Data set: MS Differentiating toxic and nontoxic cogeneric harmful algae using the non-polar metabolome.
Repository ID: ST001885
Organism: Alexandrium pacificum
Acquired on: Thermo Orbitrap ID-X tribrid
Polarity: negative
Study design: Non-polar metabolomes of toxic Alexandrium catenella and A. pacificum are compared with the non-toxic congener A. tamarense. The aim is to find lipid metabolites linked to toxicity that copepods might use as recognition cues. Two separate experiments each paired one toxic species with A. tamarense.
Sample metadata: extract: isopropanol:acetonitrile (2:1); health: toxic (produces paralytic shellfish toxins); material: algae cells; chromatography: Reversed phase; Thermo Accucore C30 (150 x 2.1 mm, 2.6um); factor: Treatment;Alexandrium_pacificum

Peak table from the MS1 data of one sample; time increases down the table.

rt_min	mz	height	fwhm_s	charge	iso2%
5.18	811.552	1.2e5	7	1	-
5.18	337.029	1.2e5	10	-	-
5.18	435.007	1.1e5	19	-	-
5.19	1227.670	4.2e5	6	1	28
5.19	800.481	2.2e5	3	1	-
5.19	695.452	1.2e5	3	1	-
5.19	677.478	1.2e5	5	-	-
5.19	721.468	1.2e5	6	-	-
5.20	686.503	6.8e5	7	1	-
5.20	653.480	6.1e5	5	1	-
5.20	627.464	5.0e5	4	1	-
5.20	831.572	1.7e5	3	1	-
5.20	652.484	1.7e5	4	-	-
5.20	1436.165	1.6e5	3	1	66
5.20	613.331	1.4e5	4	2	-
5.21	753.555	2.5e5	4	1	37
5.21	626.468	1.7e5	4	-	-
5.21	817.504	1.3e5	3	-	-
5.22	749.534	2.5e5	5	1	-
5.22	853.554	2.4e5	6	1	-
5.23	642.531	7.6e5	5	1	-
5.23	584.525	2.8e5	5	1	-
5.23	598.516	1.9e5	4	1	-
5.23	800.553	1.4e5	4	-	-
5.23	699.568	1.3e5	5	1	-
5.23	873.625	1.3e5	4	-	-
5.24	571.497	6.4e5	4	1	29
5.24	649.513	6.2e5	5	1	-
5.24	627.465	2.2e5	3	-	-
5.24	1066.655	5.3e5	4	1	31
5.24	844.571	1.3e5	6	1	-
5.25	1253.974	6.8e5	5	1	40
5.25	1279.973	3.5e5	4	1	43
5.25	1225.981	2.8e5	3	1	-
5.25	653.500	2.3e5	4	1	-
5.25	625.460	2.3e5	4	-	-
5.25	1252.977	2.1e5	5	-	-
5.25	667.515	2.0e5	3	-	-
5.25	731.594	1.7e5	4	1	-
5.25	845.630	1.6e5	5	-	-
5.25	1093.476	1.4e5	5	1	95
5.25	1014.509	1.4e5	4	1	-
5.25	619.020	1.1e5	12	-	-
5.26	855.636	2.6e5	4	1	-
5.26	255.233	2.2e5	4	-	-
5.26	580.494	1.5e5	3	-	-
5.26	926.536	1.4e5	5	-	-
5.27	622.541	2.5e5	3	1	-
5.27	791.641	1.7e5	5	1	-
5.27	749.467	1.3e5	4	-	-
5.28	658.518	7.5e5	4	1	29
5.28	858.548	4.3e5	5	1	-
5.28	1490.058	4.2e5	3	1	65
5.28	685.537	1.9e5	4	-	-
5.28	1627.114	1.6e5	4	1	-
5.28	923.642	1.4e5	5	-	-
5.29	1577.079	4.4e5	4	1	77
5.29	173.435	2.0e5	9	-	-
5.29	1699.093	2.0e5	5	1	79
5.29	706.563	1.8e5	7	1	-
5.29	746.487	1.6e5	7	-	-
5.29	247.000	1.2e5	9	-	-
5.30	943.501	2.8e5	4	1	38
5.30	628.552	2.8e5	5	1	-
5.30	951.514	2.1e5	7	1	-
5.30	1133.829	1.4e5	5	-	-
5.30	1089.504	1.2e5	6	1	-
5.31	1067.507	2.4e5	4	1	35
5.31	886.570	1.4e5	4	-	-
5.31	946.501	1.3e5	4	-	-
5.31	830.592	1.2e5	6	-	-
5.32	1725.108	5.0e5	3	1	68
5.32	1570.036	2.0e5	4	1	107
5.32	1382.771	1.3e5	4	1	-
5.32	1634.161	1.1e5	3	1	-
5.33	705.512	5.7e5	6	1	-
5.33	1132.826	2.1e5	6	-	-
5.33	704.515	1.7e5	4	-	-
5.33	773.500	1.3e5	3	-	-
5.34	805.668	1.9e5	6	1	-
5.34	1517.058	1.2e5	3	1	-
5.35	884.564	7.6e5	6	1	-
5.35	801.565	3.4e5	5	1	-
5.35	722.503	2.3e5	4	1	-
5.35	691.563	2.1e5	4	-	-
5.35	1479.042	1.7e5	3	1	104
5.36	598.497	2.2e5	3	-	-
5.36	831.559	1.9e5	6	1	-
5.36	844.608	1.4e5	5	-	-
5.36	819.615	1.3e5	5	1	-
5.36	684.487	3.1e5	4	-	-
5.36	676.513	2.8e5	4	1	-
5.36	785.566	2.0e5	4	1	-
5.36	719.656	2.0e5	24	-	-
5.36	605.587	1.8e5	8	-	-
5.36	614.517	1.6e5	4	-	-
5.36	615.520	1.3e5	3	-	-
5.36	988.710	1.2e5	3	-	-
5.37	905.652	6.3e5	6	1	22
5.37	787.552	4.2e5	4	1	-
5.37	560.481	3.0e5	4	1	36
5.37	638.497	1.8e5	4	-	-
5.37	1059.715	1.5e5	10	1	-
5.38	797.499	6.5e5	5	1	17
5.38	667.515	3.2e5	4	1	-
5.38	1380.004	2.4e5	6	1	54
5.38	580.530	1.7e5	3	-	-
5.38	779.725	1.7e5	6	1	-
5.38	781.563	1.5e5	5	1	-
5.38	1353.008	1.3e5	4	-	-
5.38	945.648	1.2e5	9	-	-
5.38	765.589	1.2e5	8	-	-
5.39	800.626	7.1e5	5	1	14
5.39	900.658	6.8e5	5	1	24
5.39	799.482	5.9e5	6	1	16
5.39	1354.005	5.3e5	6	1	48
5.39	775.558	4.9e5	5	1	17
5.39	255.233	2.7e5	5	-	-
5.39	694.524	2.0e5	4	1	-
5.39	1006.939	1.2e5	2	1	-
5.40	1610.031	5.9e5	4	1	60
5.40	1121.934	3.4e5	4	1	31
5.40	796.503	1.8e5	6	-	-
5.40	991.505	1.8e5	6	1	-
5.40	1037.512	1.8e5	5	1	40
5.40	1019.662	1.7e5	12	-	-
5.40	1059.493	1.2e5	6	1	-
5.40	989.673	1.2e5	7	1	-
5.41	947.678	2.7e5	8	1	-
5.41	797.630	1.7e5	4	-	-
5.41	693.531	1.6e5	5	-	-
5.41	678.476	1.5e5	6	-	-
5.41	527.433	1.1e5	4	-	-
5.42	995.663	2.1e5	11	-	-
5.42	507.443	2.1e5	6	-	-
5.42	743.583	1.6e5	7	1	-
5.42	787.610	1.6e5	9	1	-
5.42	985.544	1.3e5	4	-	-
5.42	811.594	1.2e5	4	-	-
5.42	1148.952	1.1e5	3	1	-
5.43	1352.028	5.2e5	4	1	53
5.43	1007.865	3.7e5	4	1	25
5.43	869.561	3.2e5	6	1	-
5.43	691.515	2.2e5	8	1	-
5.43	897.662	1.9e5	8	1	-
5.44	367.358	5.3e5	5	1	-
5.44	1636.045	2.2e5	4	1	87
5.44	791.545	1.8e5	3	1	-
5.44	509.459	1.5e5	4	1	-
5.45	1041.581	1.5e5	8	1	-
5.45	991.688	1.1e5	24	-	-
5.46	983.539	6.9e5	7	1	22
5.46	1289.905	6.5e5	4	1	50
5.46	1033.881	4.5e5	4	1	34
5.46	858.595	1.7e5	4	1	-
5.46	173.435	1.4e5	4	-	-
5.46	1634.068	1.3e5	5	1	-
5.47	467.284	5.5e5	6	1	-
5.47	1378.044	3.5e5	4	1	55
5.47	735.589	2.5e5	5	1	-
5.47	759.587	1.5e5	5	-	-
5.48	762.608	1.4e5	4	-	-
5.48	953.551	1.4e5	11	-	-
5.48	996.666	1.4e5	12	-	-
5.48	607.542	1.2e5	8	1	-
5.48	825.498	4.8e5	7	1	17
5.48	1273.874	2.0e5	4	1	-
5.48	1380.022	1.8e5	4	1	-
5.48	174.956	1.5e5	7	-	-
5.48	785.603	1.4e5	4	1	-
5.48	1504.091	1.2e5	3	1	70
5.48	433.012	1.1e5	23	-	-
5.49	761.605	1.8e5	5	-	-
5.49	1406.033	1.6e5	6	1	48
5.50	827.539	7.1e5	5	1	23
5.50	823.515	2.2e5	7	1	-
5.51	880.579	3.0e5	4	-	-
5.51	248.961	2.9e5	6	-	-
5.52	595.542	6.3e5	7	1	-
5.52	854.558	1.4e5	4	1	-
5.53	951.545	3.7e5	5	1	-
5.53	858.548	1.5e5	4	1	-
5.54	212.911	1.2e5	6	-	-
5.55	808.540	1.2e5	3	-	-
5.56	884.564	7.5e5	6	1	13
5.57	719.594	3.0e5	6	1	-
5.57	799.582	2.7e5	5	1	-
5.57	709.519	1.2e5	4	1	-
5.57	823.609	1.2e5	4	1	-
5.58	694.563	4.5e5	6	1	10
5.58	465.018	1.4e5	18	-	-
5.59	691.500	6.6e5	4	1	-
5.59	970.545	3.3e5	3	1	-
5.59	696.471	1.7e5	3	-	-
5.60	789.565	7.1e5	6	1	-
5.60	697.468	5.4e5	3	1	-
5.60	645.495	2.0e5	4	1	-
5.60	957.683	1.6e5	3	1	-
5.60	757.562	1.5e5	6	1	-
5.60	1153.942	7.2e5	3	1	35
5.60	953.529	5.4e5	4	1	23
5.60	745.610	3.4e5	5	1	-
5.60	1179.941	2.8e5	3	1	30
5.60	787.594	2.7e5	4	1	-
5.60	1152.946	2.2e5	3	-	-
5.60	745.599	1.7e5	4	1	-
5.60	856.607	1.2e5	5	-	-
5.61	585.473	2.3e5	4	1	-
5.61	672.534	1.7e5	7	-	-
5.62	674.503	2.7e5	5	1	-
5.62	1205.957	1.5e5	3	1	-
5.62	610.541	1.5e5	4	1	-
5.62	981.523	1.1e5	5	1	-
5.63	881.651	2.2e5	5	1	-
5.63	943.664	2.0e5	7	1	-
5.63	1089.667	1.7e5	7	-	-
5.63	997.693	1.6e5	6	1	-
5.63	665.499	1.1e5	8	1	-
5.64	805.620	2.9e5	4	1	-
5.64	1860.379	2.4e5	4	1	83
5.64	1015.976	1.4e5	6	1	-
5.65	1179.958	3.3e5	4	1	-
5.65	535.474	3.2e5	6	1	-
5.65	733.610	1.6e5	5	1	-
5.66	611.489	4.6e5	4	1	-
5.66	942.660	2.8e5	7	-	-
5.66	1205.974	2.8e5	4	1	-
5.66	1088.664	2.3e5	7	-	-
5.66	750.550	1.9e5	8	-	-
5.66	1231.973	1.4e5	4	1	-
5.66	841.656	1.3e5	9	-	-
5.66	891.657	1.2e5	9	1	-
5.67	1118.499	2.8e5	4	-	-
5.67	987.490	1.9e5	3	1	-
5.67	703.494	1.1e5	5	-	-
5.68	759.626	2.0e5	4	1	-
5.68	691.552	1.7e5	5	1	-
5.69	1006.003	5.6e5	6	1	-
5.69	691.599	5.1e5	5	1	13
5.69	708.578	2.7e5	6	1	-
5.69	737.536	2.2e5	4	1	-
5.69	847.646	2.1e5	6	1	-
5.69	963.714	1.2e5	7	-	-
5.69	751.553	1.1e5	7	-	-
5.70	515.472	5.6e5	5	1	27
5.70	593.487	3.7e5	4	1	-
5.70	807.578	3.1e5	4	1	-
5.70	751.584	3.0e5	4	1	-
5.70	745.578	2.8e5	4	1	-
5.70	781.543	1.9e5	6	1	-
5.70	542.492	1.6e5	4	1	-
5.70	687.520	1.2e5	3	-	-
5.71	1247.310	5.5e5	4	1	92
5.71	639.477	4.3e5	4	1	-
5.71	565.405	2.6e5	4	1	-
5.71	591.404	2.2e5	4	-	-
5.71	705.512	1.9e5	6	-	-
5.71	547.399	1.8e5	4	-	-
5.71	1135.735	1.7e5	3	1	-
5.71	727.507	1.3e5	4	-	-
5.71	718.619	1.3e5	6	-	-
5.71	943.736	1.1e5	3	1	-
5.72	893.508	3.9e5	4	1	26
5.72	663.629	2.4e5	4	1	-
5.72	590.408	1.4e5	4	-	-
5.72	663.529	1.3e5	3	-	-
5.72	677.491	1.2e5	3	-	-
5.72	709.519	1.2e5	4	-	-
5.72	248.961	2.9e5	4	-	-
5.72	767.571	2.5e5	4	1	39
5.72	845.588	2.1e5	4	1	-
5.72	564.408	2.0e5	4	-	-
5.73	731.528	4.1e5	5	1	-
5.73	891.578	3.3e5	5	1	-
5.73	717.615	2.2e5	6	-	-
5.73	1626.063	1.2e5	4	1	71
5.74	723.484	1.9e5	7	-	-
5.74	801.498	1.1e5	4	1	-
5.76	973.512	4.1e5	6	1	39
5.76	691.501	2.2e5	6	-	-
5.76	799.515	1.6e5	6	1	-
5.76	1116.543	1.1e5	4	-	-
5.78	212.911	1.7e5	28	-	-
5.78	200.859	1.5e5	18	-	-
5.78	1000.530	1.2e5	5	-	-
5.79	1119.515	2.4e5	6	1	32
5.81	724.519	5.9e5	4	1	-
5.81	600.512	2.3e5	4	1	28
5.81	1550.087	1.8e5	4	1	-
5.81	778.561	1.7e5	6	1	-
5.81	988.710	1.6e5	4	1	-
5.82	678.529	5.1e5	4	1	-
5.82	799.582	2.5e5	6	1	25
5.83	804.576	6.3e5	6	1	15
5.84	749.605	4.8e5	6	1	12
5.84	715.533	2.4e5	7	1	-
5.84	789.565	1.7e5	6	1	-
5.86	775.621	4.4e5	4	1	14
5.86	748.503	2.2e5	6	-	-
5.86	672.534	1.7e5	5	1	-
5.86	1576.047	1.4e5	3	1	56
5.86	552.520	1.4e5	5	-	-
5.86	997.678	1.1e5	11	-	-
5.87	796.540	3.6e5	5	1	15
5.88	1258.005	3.2e5	4	1	45
5.89	551.517	4.2e5	4	-	-
5.89	750.550	4.0e5	5	1	-
5.89	777.600	2.8e5	4	1	-
5.90	663.630	1.7e5	11	1	-
5.91	907.668	1.1e5	6	1	-
5.92	830.592	6.3e5	5	1	-
5.92	707.527	3.3e5	4	1	-
5.92	708.578	2.5e5	5	1	-
5.95	709.562	2.9e5	6	1	-
5.95	1382.750	1.9e5	6	1	36
5.95	1346.749	1.4e5	6	1	-
5.95	1048.697	1.2e5	14	-	-
5.96	1404.731	1.2e5	5	1	-
5.96	909.503	6.1e5	5	1	22
5.96	986.707	1.4e5	6	1	-
5.98	817.657	3.9e5	6	1	18
5.98	1255.702	3.5e5	6	1	28
5.98	455.014	2.0e5	40	-	-
5.98	323.013	1.5e5	78	-	-
5.98	735.578	1.3e5	4	1	-
5.99	633.619	2.5e5	23	1	-
5.99	731.528	1.4e5	6	1	-
5.99	679.552	1.4e5	5	1	-
6.02	667.515	3.4e5	6	1	12
6.02	1047.694	1.3e5	17	-	-
6.03	785.536	2.4e5	5	1	-
6.03	716.552	2.3e5	4	-	-
6.03	843.672	1.4e5	6	1	-
6.06	749.605	1.9e5	5	1	-
6.06	192.989	1.4e5	54	-	-
6.07	593.082	1.4e5	22	-	-
6.08	1147.713	5.2e5	6	1	37
6.10	248.961	4.1e5	21	-	-
6.10	791.616	3.1e5	5	1	17
6.10	749.499	2.1e5	7	1	-
6.10	680.515	2.1e5	6	-	-
6.11	883.667	5.4e5	5	1	18
6.11	723.484	2.2e5	6	-	-
6.11	397.889	1.5e5	12	-	-
6.12	670.563	1.7e5	4	1	-
6.12	873.662	1.2e5	6	1	-
6.13	655.496	7.2e5	6	1	-
6.13	693.531	6.1e5	5	1	12
6.13	629.547	3.3e5	4	1	-
6.13	638.553	2.2e5	5	1	47
6.13	654.500	1.9e5	5	-	-
6.13	819.672	1.5e5	6	-	-
6.13	1180.117	1.2e5	3	1	-
6.14	566.551	1.9e5	5	1	-
6.14	752.531	1.3e5	5	-	-
6.17	898.579	2.4e5	6	1	-
6.18	626.547	3.7e5	6	1	-
6.18	886.579	1.6e5	5	1	-
6.19	721.540	2.1e5	4	1	-
6.19	709.483	1.5e5	4	1	-
6.19	772.618	1.2e5	12	-	-
6.19	745.610	1.2e5	7	-	-
6.19	690.568	1.1e5	10	1	-
6.20	707.527	2.8e5	4	1	-
6.20	1576.130	2.7e5	3	1	54
6.20	1334.749	2.5e5	5	1	36
6.20	707.547	1.6e5	4	1	41
6.20	686.549	1.5e5	5	1	-
6.21	764.566	4.7e5	4	1	-
6.21	810.556	4.3e5	4	1	17
6.21	1396.765	2.4e5	4	1	32
6.21	612.567	1.8e5	2	-	-
6.21	759.548	1.3e5	4	-	-
6.21	1079.558	1.3e5	6	1	-
6.23	259.002	1.7e5	44	-	-
6.23	273.017	1.2e5	24	-	-
6.24	1321.329	4.1e5	4	1	-
6.24	935.518	3.0e5	6	-	-
6.24	959.699	1.6e5	6	1	-
6.24	276.992	1.3e5	42	-	-
6.26	828.657	1.2e5	6	1	-
6.26	715.646	1.1e5	4	1	-
6.27	936.522	2.2e5	6	1	-
6.27	1047.682	1.4e5	4	-	-
6.28	996.676	3.2e5	4	1	21
6.28	695.547	1.2e5	4	1	-
6.29	991.491	6.3e5	2	1	16
6.29	771.615	2.8e5	4	-	-
6.29	825.662	1.2e5	8	-	-
6.31	1003.485	6.3e5	4	1	36
6.31	992.488	2.5e5	4	1	-
6.31	1656.030	1.6e5	3	1	-
6.31	977.462	1.5e5	5	1	64
6.31	797.630	1.2e5	5	1	-
6.31	783.559	1.1e5	4	-	-
6.32	1929.983	3.9e5	4	1	-
6.32	1101.468	2.6e5	4	1	37
6.32	826.534	1.9e5	4	1	-
6.33	827.514	2.0e5	6	1	-
6.33	1074.713	1.8e5	13	-	-
